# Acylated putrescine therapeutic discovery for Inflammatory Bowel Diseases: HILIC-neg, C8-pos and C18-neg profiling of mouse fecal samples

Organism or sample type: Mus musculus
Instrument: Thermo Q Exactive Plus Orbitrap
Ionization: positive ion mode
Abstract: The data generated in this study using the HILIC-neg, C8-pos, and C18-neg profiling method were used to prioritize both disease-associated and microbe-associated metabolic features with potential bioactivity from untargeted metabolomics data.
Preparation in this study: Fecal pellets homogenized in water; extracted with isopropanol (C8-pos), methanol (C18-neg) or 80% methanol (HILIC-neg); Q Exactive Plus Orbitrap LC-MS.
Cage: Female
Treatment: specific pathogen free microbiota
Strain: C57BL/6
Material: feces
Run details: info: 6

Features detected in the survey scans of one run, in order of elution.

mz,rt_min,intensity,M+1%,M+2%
449.153,0.35,6.1e5,-,-
252.045,0.56,9.5e5,12,9
329.131,0.56,3.6e5,-,-
319.150,0.57,3.3e5,12,-
258.073,0.57,4.3e5,12,-
286.176,0.57,3.2e5,-,-
303.154,0.58,6.1e5,14,-
453.100,0.58,4.7e5,16,-
309.137,0.58,4.6e5,-,-
333.165,0.58,3.9e5,-,-
301.150,0.58,1.2e6,11,-
321.058,0.59,7.5e5,-,-
242.100,0.59,6.6e5,-,-
299.121,0.59,4.4e5,-,-
443.166,0.59,4.3e5,-,-
254.113,0.59,4.1e5,-,-
288.107,0.59,4.0e5,-,-
241.129,0.59,3.7e5,-,-
287.116,0.59,3.6e5,-,-
332.131,0.59,3.5e5,-,-
234.098,0.59,3.3e5,-,-
378.176,0.59,3.1e5,-,-
422.106,0.59,7.9e5,15,-
237.134,0.59,5.9e5,-,-
437.126,0.59,4.2e5,-,-
292.150,0.59,3.5e5,-,-
432.171,0.59,3.4e5,-,-
298.137,0.59,3.3e5,-,-
260.053,0.60,1.7e6,-,-
406.132,0.60,1.2e6,19,-
305.084,0.60,1.0e6,-,-
266.095,0.60,5.7e5,-,-
427.135,0.60,5.5e5,-,-
314.121,0.60,5.0e5,-,-
301.142,0.60,4.8e5,-,-
327.116,0.60,4.7e5,-,-
283.140,0.60,3.9e5,-,-
305.134,0.60,3.3e5,-,-
494.177,0.60,3.3e5,-,-
264.144,0.60,1.7e6,-,-
428.149,0.60,5.8e5,-,-
371.181,0.60,4.5e5,-,-
287.160,0.60,4.2e5,-,-
327.095,0.61,8.4e5,-,-
393.168,0.61,5.7e5,-,-
329.170,0.61,3.8e5,-,-
225.123,0.61,1.1e6,15,-
299.160,0.61,9.6e5,-,-
294.181,0.61,8.8e5,-,-
271.165,0.61,7.7e5,-,-
277.089,0.61,7.2e5,-,-
285.144,0.61,6.3e5,-,-
270.181,0.61,5.6e5,-,-
291.134,0.61,5.1e5,-,-
246.133,0.61,4.9e5,-,-
300.129,0.61,4.5e5,-,-
301.175,0.61,4.4e5,-,-
245.149,0.61,3.9e5,-,-
277.068,0.61,3.7e5,-,-
256.118,0.61,3.1e5,-,-
317.149,0.62,1.8e6,22,-
269.149,0.62,1.5e6,14,-
284.197,0.62,1.5e6,16,-
326.207,0.62,1.4e6,17,-
266.186,0.62,1.2e6,16,-
255.134,0.62,1.0e6,-,-
283.165,0.62,9.8e5,-,-
313.175,0.62,9.6e5,-,-
337.176,0.62,8.5e5,34,-
244.118,0.62,8.3e5,-,-
306.181,0.62,8.1e5,19,-
311.196,0.62,7.9e5,21,-
353.171,0.62,7.1e5,23,-
307.165,0.62,7.0e5,-,-
239.150,0.62,6.9e5,-,-
304.165,0.62,6.5e5,20,-
237.160,0.62,6.4e5,-,-
240.123,0.62,6.1e5,-,-
241.154,0.62,5.6e5,-,-
340.132,0.62,5.5e5,-,-
265.191,0.62,5.4e5,-,-
456.171,0.62,5.4e5,-,-
370.197,0.62,5.3e5,-,-
282.181,0.62,4.8e5,-,-
310.128,0.62,4.8e5,-,-
347.160,0.62,4.8e5,-,-
257.149,0.62,4.2e5,-,-
312.144,0.62,4.1e5,-,-
327.191,0.62,4.1e5,-,-
343.186,0.62,3.9e5,-,-
296.149,0.62,3.9e5,-,-
245.160,0.62,3.7e5,-,-
312.104,0.62,3.6e5,-,-
280.202,0.62,3.6e5,-,-
254.139,0.62,3.5e5,-,-
359.265,0.62,3.5e5,-,-
248.149,0.62,3.2e5,-,-
224.128,0.62,3.0e5,-,-
289.139,0.62,1.6e6,-,-
368.218,0.62,1.5e6,17,-
237.084,0.62,1.4e6,-,-
287.142,0.62,1.4e6,24,-
281.111,0.62,1.3e6,-,-
281.186,0.62,1.1e6,17,-
336.191,0.62,1.1e6,20,-
333.144,0.62,8.8e5,29,-
354.155,0.62,7.8e5,-,-
302.121,0.62,7.5e5,-,-
396.213,0.62,6.5e5,30,-
334.176,0.62,6.1e5,-,-
307.122,0.62,5.4e5,-,-
254.186,0.62,5.4e5,-,-
226.107,0.62,5.2e5,-,-
237.123,0.62,5.0e5,-,-
314.160,0.62,4.6e5,-,-
251.139,0.62,4.5e5,-,-
253.118,0.62,4.3e5,-,-
255.145,0.62,3.4e5,-,-
267.058,0.62,3.1e5,-,-
271.140,0.63,1.3e6,12,-
259.129,0.63,9.7e5,-,-
273.144,0.63,7.4e5,-,-
230.138,0.63,5.9e5,-,-
297.181,0.63,4.6e5,-,-
371.163,0.63,3.9e5,-,-
284.149,0.63,3.7e5,-,-
223.144,0.63,3.6e5,-,-
293.111,0.63,3.5e5,-,-
231.084,0.63,1.1e6,-,-
253.155,0.63,7.1e5,-,-
272.112,0.63,4.7e5,-,-
241.118,0.63,4.5e5,-,-
361.173,0.63,4.4e5,-,-
280.165,0.63,4.3e5,-,-
275.075,0.63,4.1e5,-,-
291.095,0.63,3.9e5,-,-
346.187,0.63,3.8e5,-,-
384.213,0.63,3.6e5,-,-
258.145,0.63,3.3e5,-,-
258.095,0.63,3.2e5,-,-
307.090,0.63,3.0e5,-,-
229.118,0.64,4.4e5,-,-
228.084,0.64,1.1e6,-,-
252.084,0.64,1.0e6,-,-
295.126,0.64,1.5e6,12,-
465.169,0.64,5.0e5,-,-
254.102,0.64,4.3e5,-,-
380.117,0.64,4.2e5,-,-
300.105,0.64,3.6e5,-,-
331.099,0.64,3.4e5,-,-
270.095,0.65,4.0e5,-,-
264.123,0.65,3.2e5,-,-
251.101,0.65,4.0e5,-,-
230.102,0.66,7.6e5,-,-
269.113,0.66,6.1e5,-,-
331.284,0.66,3.1e5,-,-
265.165,0.66,9.3e5,-,-
253.166,0.66,6.3e5,-,-
268.117,0.66,5.5e5,-,-
265.079,0.66,4.6e5,-,-
285.155,0.66,4.1e5,-,-
293.149,0.68,5.7e5,-,-
348.192,0.68,4.0e5,-,-
319.129,0.68,7.7e5,-,-
357.213,0.68,3.0e5,-,-
344.197,0.69,7.2e5,-,-
432.281,0.69,6.7e5,-,-
232.154,0.69,6.6e5,-,-
434.228,0.69,6.6e5,-,-
270.134,0.69,5.7e5,-,-
396.193,0.69,5.1e5,-,-
327.171,0.69,4.8e5,-,-
285.181,0.69,4.6e5,-,-
285.126,0.69,4.5e5,-,-
293.186,0.69,4.3e5,-,-
233.149,0.69,4.1e5,-,-
352.139,0.69,3.8e5,-,-
584.358,0.69,3.8e5,-,-
376.186,0.69,3.7e5,-,-
343.168,0.69,3.7e5,-,-
388.223,0.69,3.5e5,-,-
331.166,0.69,3.5e5,-,-
310.186,0.69,3.4e5,-,-
263.175,0.69,3.2e5,-,-
222.112,0.69,3.2e5,-,-
321.217,0.69,1.4e6,17,32
246.206,0.69,1.2e6,-,-
340.187,0.69,1.2e6,-,-
362.207,0.69,1.1e6,19,-
319.202,0.69,1.1e6,-,-
310.176,0.69,1.0e6,-,-
357.181,0.69,1.0e6,31,-
311.160,0.69,9.6e5,-,-
332.197,0.69,7.7e5,-,-
323.160,0.69,7.6e5,-,-
520.333,0.69,7.3e5,-,-
354.213,0.69,7.2e5,-,-
414.203,0.69,7.1e5,-,-
392.218,0.69,6.9e5,-,-
336.228,0.69,6.8e5,-,-
